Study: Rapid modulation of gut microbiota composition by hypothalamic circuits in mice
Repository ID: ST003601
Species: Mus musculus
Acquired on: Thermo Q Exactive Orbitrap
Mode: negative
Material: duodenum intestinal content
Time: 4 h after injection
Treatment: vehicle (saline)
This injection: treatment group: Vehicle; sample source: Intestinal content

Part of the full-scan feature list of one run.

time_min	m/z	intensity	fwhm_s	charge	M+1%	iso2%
27.68	295.2280	3.8e4	125	-	-	-
27.68	115.0414	3.8e4	19	-	-	-
27.74	159.8464	8.0e4	112	-	-	-
27.74	295.8201	4.2e4	87	-	-	-
27.74	127.8716	4.0e4	39	-	-	-
27.74	127.9407	3.2e4	35	-	-	-
27.79	191.1087	2.7e4	61	-	-	-
27.84	86.0002	7.1e5	125	-	-	-
27.84	90.9813	3.3e5	29	-	-	-
27.84	208.9352	2.7e5	180	-	-	-
27.84	170.8719	1.6e5	238	-	-	-
27.84	390.8543	6.0e4	202	-	-	-
27.84	336.8160	5.1e4	58	-	-	-
27.84	224.8278	4.9e4	141	-	-	-
27.84	226.0655	4.9e4	51	-	-	-
27.84	207.8376	4.9e4	122	-	-	-
27.84	293.8229	3.6e4	77	-	-	-
27.84	154.9295	3.2e4	45	-	-	-
27.84	210.8435	3.1e4	26	-	-	-
27.84	123.0629	2.9e4	64	-	-	-
27.84	130.9936	2.9e4	48	-	-	-
27.84	448.8119	2.4e4	26	-	-	-
27.90	132.8692	5.7e5	87	-	-	-
27.90	158.8479	4.0e5	341	-	-	-
27.90	259.8160	3.4e5	180	-	-	-
27.90	182.9964	1.6e5	116	-	-	-
27.90	63.9926	1.3e5	148	-	-	-
27.90	210.9323	1.1e5	125	-	-	-
27.90	256.8222	8.3e4	122	-	-	-
27.90	146.9732	8.3e4	48	-	-	-
27.90	347.8614	7.9e4	177	-	-	-
27.90	235.8647	7.4e4	90	-	-	-
27.90	187.9427	7.1e4	167	-	-	-
27.90	261.8130	6.1e4	100	-	-	-
27.90	229.9376	5.4e4	90	-	-	-
27.90	237.9507	4.8e4	48	-	-	-
27.90	119.0363	4.5e4	83	-	-	-
27.90	113.0565	4.3e4	29	-	-	-
27.90	191.9298	3.9e4	32	-	-	-
27.90	113.0258	3.7e4	129	-	-	-
27.95	453.3051	5.0e4	135	-	-	-
27.95	129.9377	3.2e4	22	-	-	-
28.00	262.8831	1.3e5	141	-	-	-
28.00	262.9373	5.5e4	148	-	-	-
28.00	174.0420	3.5e4	112	-	-	-
28.00	306.0765	3.5e4	48	-	-	-
28.06	218.8770	2.0e5	228	-	-	-
28.06	183.0053	1.0e5	103	-	-	-
28.06	146.9611	8.1e4	19	-	-	-
28.06	249.9427	3.4e4	16	-	-	-
28.06	185.0941	2.6e4	19	-	-	-
28.11	248.9221	6.4e5	160	-	-	-
28.11	316.9215	2.7e5	196	-	-	-
28.11	182.9810	2.5e5	58	-	-	-
28.11	249.9222	6.9e4	61	-	-	-
28.11	132.0315	6.3e4	282	-	-	-
28.11	181.9483	6.1e4	318	-	-	-
28.11	112.0418	4.1e4	135	-	-	-
28.11	187.8732	3.7e4	38	-	-	-
28.11	188.9503	3.2e4	58	-	-	-
28.11	135.9901	2.3e4	38	-	-	-
28.17	157.0130	1.3e5	93	-	-	-
28.17	203.9374	8.4e4	151	-	-	-
28.17	322.8391	6.4e4	154	-	-	-
28.17	327.2334	4.2e4	129	-	-	-
28.17	90.9852	4.1e4	42	-	-	-
28.17	156.0678	2.9e4	87	-	-	-
28.17	451.2710	2.2e4	13	-	-	-
28.22	282.8413	3.7e4	29	-	-	-
28.27	146.9733	9.2e4	71	-	-	-
28.27	62.9854	7.0e4	199	-	-	-
28.32	68.9959	7.0e5	16	-	-	-
28.32	61.9901	7.9e4	35	-	-	-
28.32	192.0346	3.1e4	103	-	-	-
28.38	182.9820	3.3e5	99	-	-	-
28.38	237.8616	6.0e4	196	-	-	-
28.38	232.0465	4.5e4	80	-	-	-
28.38	61.9906	3.4e4	16	-	-	-
28.38	141.0319	3.1e4	42	-	-	-
28.38	226.9095	3.1e4	45	-	-	-
28.38	177.9138	2.8e4	38	-	-	-
28.38	237.9506	2.3e4	19	-	-	-
28.43	206.9225	1.4e5	212	-	-	-
28.43	90.9916	4.5e4	19	-	-	-
28.43	280.8544	4.3e4	112	-	-	-
28.43	400.2795	3.6e4	54	-	-	-
28.43	312.9292	3.3e4	71	-	-	-
28.43	209.9349	3.2e4	26	-	-	-
28.43	325.2389	3.0e4	51	-	-	-
28.43	112.0167	3.0e4	22	-	-	-
28.43	121.9526	3.0e4	109	-	-	-
28.48	231.9440	7.3e5	215	-	-	-
28.48	182.9981	3.1e5	177	-	-	-
28.48	91.0276	2.7e5	45	-	-	-
28.48	72.9933	7.6e4	268	-	-	-
28.48	183.0551	5.7e4	160	-	-	-
28.48	453.2863	5.6e4	119	-	-	-
28.48	316.9107	4.8e4	202	-	-	-
28.48	192.0676	2.8e4	61	-	-	-
28.48	209.9199	2.5e4	32	-	-	-
28.54	182.9829	3.7e5	26	-	-	-
28.54	232.9320	9.2e4	61	-	-	-
28.54	305.8763	8.4e4	173	-	-	-
28.54	117.9300	4.3e4	99	-	-	-
28.54	191.8630	3.7e4	45	-	-	-
28.54	304.2363	3.1e4	93	-	-	-
28.59	514.2845	5.9e4	58	-	-	-
28.59	181.9008	4.7e4	167	-	-	-
28.59	182.9731	3.4e4	29	-	-	-
28.59	182.9597	2.3e4	38	-	-	-
28.64	216.8815	1.4e5	106	-	-	-
28.64	450.2861	3.2e4	70	-	-	-
28.64	161.0114	2.7e4	29	-	-	-
28.64	140.0002	2.6e4	35	-	-	-
28.70	194.1043	7.4e4	119	-	-	-
28.70	229.9377	5.0e4	93	-	-	-
28.70	467.3019	4.8e4	193	-	-	-
28.70	123.0215	3.2e4	42	-	-	-
28.70	115.0414	3.2e4	64	-	-	-
28.75	91.0151	8.9e4	29	-	-	-
28.75	253.8269	6.5e4	131	-	-	-
28.75	220.9273	4.0e4	90	-	-	-
28.75	265.9118	3.3e4	45	-	-	-
28.75	180.0678	3.2e4	38	-	-	-
28.75	222.9031	3.0e4	16	-	-	-
28.75	139.8740	2.7e4	29	-	-	-
28.75	255.2329	2.5e4	32	-	-	-
28.80	90.9811	2.5e5	51	-	-	-
28.80	91.0270	1.9e5	26	-	-	-
28.80	134.0374	2.9e4	19	-	-	-
28.80	160.0629	2.7e4	48	-	-	-
28.80	167.8379	2.6e4	51	-	-	-
28.86	61.9884	2.5e5	13	-	-	-
28.86	159.9664	6.0e4	148	-	-	-
28.86	271.2281	3.0e4	32	-	-	-
28.86	173.0479	2.4e4	35	-	-	-
28.86	130.9936	2.1e4	16	-	-	-
28.91	251.8386	3.5e4	26	-	-	-
28.91	61.9752	2.9e4	177	-	-	-
28.91	293.8231	2.7e4	19	-	-	-
28.91	332.9166	2.5e4	29	-	-	-
28.91	324.8361	2.2e4	16	-	-	-
28.96	332.8954	1.2e5	132	-	-	-
28.96	229.0132	5.3e4	45	-	-	-
28.96	191.1085	3.2e4	13	-	-	-
29.02	68.9959	8.1e5	19	-	-	-
29.02	101.0256	4.8e4	64	-	-	-
29.07	156.0063	8.2e4	106	-	-	-
29.07	146.0294	4.7e4	154	-	-	-
29.07	62.0013	2.8e4	106	-	-	-
29.07	68.0143	1.8e4	19	-	-	-
29.13	177.9140	3.2e4	87	-	-	-
29.13	243.0627	2.7e4	70	-	-	-
29.13	62.9926	2.6e4	26	-	-	-
29.28	137.0005	5.3e4	157	-	-	-
29.28	191.0207	4.0e4	119	-	-	-
29.28	208.9860	3.4e4	32	-	-	-
29.28	201.9843	2.8e4	39	-	-	-
29.28	133.9967	2.8e4	26	-	-	-
29.28	154.9296	2.2e4	35	-	-	-
29.34	169.0632	2.4e4	35	-	-	-
29.39	177.0423	3.0e4	29	-	-	-
29.39	192.0345	2.8e4	58	-	-	-
29.39	185.0574	2.6e4	26	-	-	-
29.44	91.0278	2.2e5	61	-	-	-
29.44	138.0322	8.5e4	87	-	-	-
29.44	183.0558	6.4e4	129	-	-	-
29.44	363.8351	2.3e4	55	-	-	-
29.50	120.9293	3.5e4	32	-	-	-
29.50	253.8350	3.3e4	64	-	-	-
29.50	179.0576	2.8e4	74	-	-	-
29.50	69.9992	1.4e4	36	-	-	-
29.55	132.9932	7.5e5	141	-	-	-
29.55	173.0576	4.2e4	142	-	-	-
29.55	99.0096	3.7e4	45	-	-	-
29.55	325.2389	3.6e4	58	-	-	-
29.55	191.1084	2.9e4	100	-	-	-
29.55	167.0475	2.6e4	113	-	-	-
29.61	90.9814	1.7e5	87	-	-	-
29.61	236.0054	3.9e4	97	-	-	-
29.61	61.9755	2.6e4	32	-	-	-
29.61	176.8441	2.2e4	23	-	-	-
29.66	91.0283	1.7e5	26	-	-	-
29.66	229.0132	5.1e4	19	-	-	-
29.66	104.0365	3.2e4	13	-	-	-
29.66	117.0572	2.2e4	65	-	-	-
29.71	62.0013	2.6e4	68	-	-	-
29.71	112.9558	2.1e4	52	-	-	-
29.77	146.9736	6.8e4	61	-	-	-
29.77	255.0098	3.7e4	164	-	-	-
29.77	125.0258	3.0e4	39	-	-	-
29.77	332.9167	1.9e4	16	-	-	-
29.82	182.9982	3.6e5	200	-	-	-
29.82	146.9611	5.5e4	55	-	-	-
29.82	101.9820	3.9e4	107	-	-	-
29.82	94.9726	3.7e4	65	-	-	-
29.82	229.0854	2.7e4	45	-	-	-
29.82	154.9200	2.6e4	39	-	-	-
29.82	208.9860	2.5e4	26	-	-	-
29.82	127.0051	2.0e4	20	-	-	-
